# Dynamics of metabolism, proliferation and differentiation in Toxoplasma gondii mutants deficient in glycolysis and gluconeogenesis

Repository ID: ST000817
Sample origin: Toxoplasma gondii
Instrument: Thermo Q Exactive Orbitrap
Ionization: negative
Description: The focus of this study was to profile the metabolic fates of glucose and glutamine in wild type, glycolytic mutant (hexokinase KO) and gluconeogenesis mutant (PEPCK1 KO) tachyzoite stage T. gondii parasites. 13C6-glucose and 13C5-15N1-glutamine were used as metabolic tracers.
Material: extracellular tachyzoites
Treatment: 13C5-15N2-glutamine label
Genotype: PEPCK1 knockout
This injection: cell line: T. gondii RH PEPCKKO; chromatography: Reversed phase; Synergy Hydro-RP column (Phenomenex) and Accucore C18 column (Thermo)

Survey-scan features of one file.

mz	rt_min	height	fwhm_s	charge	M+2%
527.180	12.38	6.0e4	2	-	-
535.212	12.38	2.7e5	5	1	-
375.213	12.38	2.1e5	4	1	-
462.211	12.38	1.7e5	5	-	-
525.184	12.38	1.4e5	6	-	-
587.154	12.38	8.4e4	5	-	-
437.138	12.38	8.3e4	4	-	-
483.199	12.38	6.4e4	5	-	-
447.167	12.39	2.1e5	5	1	-
597.183	12.39	1.4e5	5	-	-
530.199	12.39	8.8e4	5	-	-
144.066	12.39	8.2e4	33	-	-
422.149	12.39	6.8e4	2	-	-
416.227	12.39	8.8e4	4	-	-
433.174	12.39	6.7e4	5	-	-
112.998	12.41	7.3e4	2	-	-
303.145	12.41	7.7e4	10	-	-
195.050	12.42	8.9e4	69	-	-
175.958	12.42	2.0e5	506	-	-
267.072	12.42	9.1e4	30	-	-
112.998	12.45	8.0e4	10	-	-
368.890	12.47	1.6e5	28	-	-
157.011	12.47	1.1e5	28	-	-
189.007	12.47	6.8e4	6	-	-
123.901	12.48	1.0e5	4	-	-
104.042	12.49	6.5e4	7	-	-
180.912	12.50	6.1e4	18	-	-
225.796	12.51	3.0e5	2	-	-
325.202	12.51	1.6e5	4	-	-
187.061	12.51	1.1e5	19	-	-
136.909	12.52	2.7e5	86	-	-
232.998	12.52	1.0e5	27	-	-
430.084	12.53	9.6e4	4	-	-
177.091	12.53	8.5e4	7	-	-
126.978	12.53	1.2e5	106	-	-
255.770	12.54	6.6e4	9	-	-
228.903	12.55	6.6e4	26	-	-
277.145	12.55	6.1e4	18	-	-
444.973	12.55	2.0e5	12	-	-
491.193	12.55	9.3e4	10	-	-
179.055	12.57	6.2e4	24	-	-
332.244	12.57	1.3e5	4	-	-
215.868	12.57	7.0e4	11	-	-
322.216	12.58	1.0e5	5	-	-
287.223	12.58	8.7e4	4	-	-
313.239	12.60	1.3e5	20	-	-
178.814	12.60	7.3e4	14	-	-
440.890	12.62	1.1e5	22	-	-
294.886	12.62	7.4e4	12	-	-
240.929	12.62	7.2e4	25	-	-
290.874	12.63	7.1e4	13	-	-
226.801	12.65	9.2e4	53	-	-
309.171	12.66	1.6e5	4	-	-
248.056	12.66	1.3e5	5	-	-
411.161	12.66	7.4e4	4	-	-
356.114	12.66	1.5e5	4	1	-
181.086	12.66	8.7e4	34	-	-
446.833	12.68	6.9e4	11	-	-
243.124	12.70	6.2e4	20	-	-
145.941	12.70	9.1e4	27	-	-
172.940	12.70	6.9e4	24	-	-
329.234	12.70	9.5e4	9	-	-
260.916	12.70	9.2e4	25	-	-
314.989	12.70	8.9e4	5	-	-
164.034	12.71	7.4e4	15	-	-
446.906	12.71	1.3e5	28	-	-
358.861	12.71	6.4e4	26	-	-
246.805	12.72	1.3e5	20	-	-
295.228	12.72	8.8e4	10	-	-
436.878	12.72	7.9e4	27	-	-
227.793	12.72	7.9e4	10	-	-
752.370	12.73	6.1e4	5	-	-
674.353	12.74	1.5e5	4	1	34
296.890	12.75	6.8e4	26	-	-
401.161	12.75	6.5e4	3	-	-
244.807	12.76	1.3e5	11	-	-
224.803	12.77	1.6e5	94	-	-
385.308	12.77	9.4e4	5	-	-
257.919	12.77	6.9e4	6	-	-
374.907	12.78	8.5e4	26	-	-
378.919	12.79	3.2e5	260	-	-
146.960	12.79	3.5e5	130	-	-
384.936	12.80	1.2e5	26	-	-
288.937	12.80	1.1e5	5	-	-
625.364	12.80	9.7e4	3	-	-
665.216	12.80	8.4e4	13	-	-
462.879	12.80	7.6e4	26	-	-
614.332	12.81	9.3e4	4	-	-
514.894	12.81	7.4e4	22	-	-
261.150	12.81	6.3e4	4	-	-
717.528	12.81	6.1e4	4	-	-
624.361	12.81	1.8e5	4	-	-
229.071	12.82	1.2e5	22	-	-
193.035	12.82	6.9e4	4	-	-
193.050	12.82	6.5e4	7	-	-
412.967	12.83	1.2e5	9	-	-
137.034	12.83	6.9e4	7	-	-
560.113	12.83	6.5e4	2	-	-
384.075	12.83	6.3e4	3	-	-
197.081	12.84	1.8e5	64	-	-
